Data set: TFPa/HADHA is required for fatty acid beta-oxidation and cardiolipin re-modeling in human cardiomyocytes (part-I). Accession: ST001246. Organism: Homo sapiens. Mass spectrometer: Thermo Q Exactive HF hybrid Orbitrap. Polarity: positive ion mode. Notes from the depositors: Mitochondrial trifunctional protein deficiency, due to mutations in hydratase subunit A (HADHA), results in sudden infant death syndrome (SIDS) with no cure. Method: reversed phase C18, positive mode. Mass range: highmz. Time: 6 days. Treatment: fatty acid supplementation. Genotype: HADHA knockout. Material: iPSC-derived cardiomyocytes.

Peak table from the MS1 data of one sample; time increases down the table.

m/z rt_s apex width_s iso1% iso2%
1357.5183 201 1.8e5 3 114 -
1411.0038 201 1.8e5 3 - -
1292.6674 201 8.5e4 3 99 -
1413.5055 201 6.9e4 3 - -
1313.6098 225 6.8e4 2 83 42
1584.9821 230 4.9e4 2 - -
1562.9997 230 4.2e4 2 - -
1605.9600 230 4.7e4 2 91 62
1633.9965 231 1.6e5 2 92 -
1655.9791 231 1.2e5 2 105 -
1613.0181 231 1.2e5 2 - -
1583.9785 231 5.8e4 2 - -
1713.9379 231 5.1e4 2 117 78
1561.9960 231 4.8e4 2 - -
1636.0110 233 1.2e5 2 93 58
1657.9907 233 9.3e4 2 78 -
1614.0303 233 1.3e5 2 88 48
1634.4668 233 3.8e4 2 86 -
1542.0288 234 2.1e5 2 94 50
1631.9758 234 1.3e5 3 99 -
1240.7079 234 7.7e4 2 114 50
1271.1892 234 6.8e4 2 79 -
1604.9686 234 6.1e4 2 105 66
1559.0574 234 6.0e4 2 94 44
1689.9327 234 5.9e4 3 90 87
1579.9753 234 5.3e4 2 90 62
1669.9436 234 5.2e4 2 73 57
1619.9682 234 5.0e4 2 115 -
1709.9218 234 4.5e4 2 59 51
1680.4446 234 4.3e4 2 58 -
1729.9194 234 4.0e4 3 73 62
1284.2000 234 3.9e4 3 41 -
1633.4834 234 3.8e4 2 - -
1272.7037 234 3.8e4 2 - -
1665.9332 234 1.5e5 2 113 97
1601.9580 234 9.4e4 2 91 59
1211.7284 234 7.2e4 2 145 -
1723.8909 234 7.1e4 2 99 108
1637.4538 234 6.1e4 2 109 50
1269.6865 234 5.3e4 2 141 -
1605.4679 234 4.7e4 2 136 -
1596.9789 234 4.7e4 2 154 -
1666.4346 234 4.6e4 2 96 102
1625.9550 234 4.5e4 2 75 58
1299.6652 234 4.2e4 2 84 58
1524.0176 234 4.1e4 2 109 64
1312.6751 234 3.9e4 3 90 -
1608.4759 234 1.1e5 2 97 44
1241.2093 234 8.9e4 2 98 -
1270.6881 234 7.6e4 2 73 -
1728.9191 234 5.1e4 3 - -
1637.9514 234 5.1e4 1 - -
1993.7290 234 3.9e4 2 107 -
1213.6844 237 7.0e4 3 66 24
1255.6492 243 1.1e5 3 72 62
1313.6070 243 4.6e4 3 79 92
1239.4173 244 3.8e4 3 - -
1216.9023 248 5.6e4 4 127 -
1201.7230 249 3.8e4 3 65 -
1559.9728 249 7.2e4 2 88 58
1267.7562 249 6.6e4 2 - -
1537.9922 249 8.7e4 2 81 54
1470.0599 249 6.1e4 2 98 -
1610.9939 249 1.6e5 2 - -
1516.0109 249 8.8e4 2 95 -
1542.0512 249 6.2e4 2 - -
1669.9561 249 5.3e4 2 76 50
1492.0335 249 4.7e4 2 84 85
1588.0095 249 2.1e5 2 93 57
1609.9910 249 1.8e5 2 - -
1660.0103 249 1.2e5 2 105 52
1668.9513 249 5.9e4 1 - -
1497.0150 249 5.4e4 2 - -
1613.0090 249 4.3e4 2 - -
1519.0007 249 4.3e4 2 - -
1566.0270 250 2.3e5 3 99 -
1638.0242 250 1.8e5 3 88 52
1616.0429 250 1.7e5 2 105 -
1520.0785 250 8.3e4 2 110 57
1518.0211 250 4.6e4 3 - -
1411.7903 250 4.4e4 2 - -
1281.6304 250 2.2e5 4 82 39
1544.0482 250 1.4e5 2 102 -
1595.0648 250 1.2e5 2 - -
1239.6078 250 5.0e4 2 63 -
1642.0537 250 5.0e4 4 - -
1475.0304 250 4.4e4 2 109 45
1687.8758 251 4.0e5 3 121 65
1637.8631 251 2.2e5 2 97 75
1709.8533 251 1.5e5 2 140 64
1799.8064 251 1.4e5 4 - -
1682.9236 251 1.4e5 3 62 46
1768.7883 251 1.0e5 3 117 87
1389.8107 251 4.8e4 3 - -
1662.8558 251 8.0e4 2 - -
1691.9121 251 3.0e5 2 97 59
1615.8813 251 1.9e5 2 105 -
1735.8752 251 6.2e4 1 - -
1347.9838 251 5.9e4 3 148 -
1775.6928 252 3.5e5 4 129 93
1817.6744 252 3.1e5 2 81 57
1755.0531 252 2.5e5 2 - -
1754.4793 252 2.2e5 2 - -
1713.8902 252 2.1e5 2 105 72
1738.4611 252 1.8e5 2 - -
1760.4358 252 1.7e5 4 - -
1245.9181 252 1.6e5 3 118 -
1739.0224 252 1.5e5 2 - -
1795.7867 252 1.4e5 3 - -
1475.8599 252 1.4e5 3 - -
1296.9492 252 9.4e4 3 91 -
1474.3571 252 9.3e4 3 243 -
1405.6947 252 8.9e4 2 - -
1539.0838 252 8.3e4 4 - -
1430.8980 252 8.1e4 2 - -
1539.6587 252 8.0e4 3 - -
1708.9352 252 7.9e4 3 - -
1476.3609 252 5.5e4 3 - -
1685.8596 252 2.4e5 3 77 -
1347.3288 252 8.9e4 2 - -
1641.0431 252 7.1e4 5 - -
1520.0470 252 1.0e5 2 - -
1273.8774 252 9.8e4 2 66 -
1796.1026 252 6.6e4 4 - -
1599.0765 252 5.2e4 2 - -
1658.9247 253 3.7e5 2 94 61
1618.0570 253 2.3e5 2 83 58
1475.3606 253 2.1e5 3 - -
1596.0723 253 1.7e5 3 104 -
1427.8848 253 1.6e5 2 95 50
1539.2301 253 1.2e5 2 - -
1678.9077 253 9.0e4 1 - -
1539.5161 253 7.6e4 4 - -
1474.0825 253 6.7e4 2 98 -
1346.9528 253 5.5e4 5 - -
1297.7360 253 5.1e4 2 - -
1542.0240 253 1.1e5 2 105 -
1315.7502 253 8.7e4 2 118 -
1276.4441 253 8.6e4 3 - -
1346.8291 253 6.6e4 2 - -
1605.9860 254 1.8e5 2 71 47
1584.0082 254 1.2e5 2 103 -
1539.3743 254 1.0e5 4 - -
1496.0666 254 9.3e4 2 106 52
1274.9421 254 8.4e4 4 219 -
1998.7690 254 7.5e4 2 - -
1999.2728 254 6.9e4 2 - -
1642.4884 254 6.8e4 2 - -
1636.0035 254 6.6e4 3 - -
1326.4759 254 6.2e4 3 39 -
1552.0546 254 5.9e4 3 103 70
1605.0258 254 5.7e4 4 - -
1583.0441 254 5.7e4 2 - -
1578.0759 254 4.6e4 2 134 -
1477.0477 254 1.3e5 2 81 41
1609.4992 254 8.2e4 2 97 -
1600.9953 254 7.1e4 2 147 -
1641.4887 254 6.5e4 2 99 -
1621.9605 254 4.8e4 2 95 -
1606.4910 254 4.8e4 2 269 -
1499.0283 254 1.6e5 2 92 60
1612.5064 254 1.3e5 2 85 31
1669.9624 254 1.3e5 2 107 81
1214.7510 254 7.3e4 2 161 -
1727.9214 254 4.7e4 2 135 109
1273.2103 254 4.7e4 2 123 -
1987.7782 254 3.9e4 2 - -
1667.4579 254 3.8e4 1 - -
1244.7543 255 1.7e5 3 - -
1244.2328 255 9.4e4 2 62 24
1604.0221 255 8.5e4 3 - -
1637.0073 255 7.8e4 2 - -
1523.0230 255 7.3e4 3 80 49
1617.0371 255 5.7e4 3 - -
1670.4660 255 5.0e4 1 285 -
1325.9748 255 5.0e4 3 89 -
1618.4930 255 4.5e4 1 - -
1643.4911 255 4.1e4 1 - -
1661.4910 255 3.9e4 1 - -
1655.5063 255 5.7e4 1 - -
1257.7508 255 5.3e4 2 123 -
1539.8005 255 4.6e4 5 - -
1286.7349 255 4.5e4 3 115 -
1698.0069 256 2.3e5 2 110 79
1245.7580 256 7.8e4 4 36 -
1300.7542 256 6.2e4 3 148 -
1687.5183 256 5.3e4 2 106 -
1698.5085 256 4.6e4 2 108 -
1676.0234 256 4.0e5 3 95 65
1243.7523 256 2.5e5 4 - -
1632.0620 256 2.2e5 3 103 53
1757.9842 256 6.4e4 3 - -
1649.0959 256 6.0e4 3 93 -
1330.2407 256 5.5e4 3 66 -
1691.9967 256 5.2e4 1 111 76
1798.9625 256 4.3e4 2 - -
1298.2470 256 4.2e4 3 105 -
1734.9718 256 4.1e4 4 - -
1728.5026 256 3.9e4 4 - -
1769.9882 256 4.7e4 2 - -
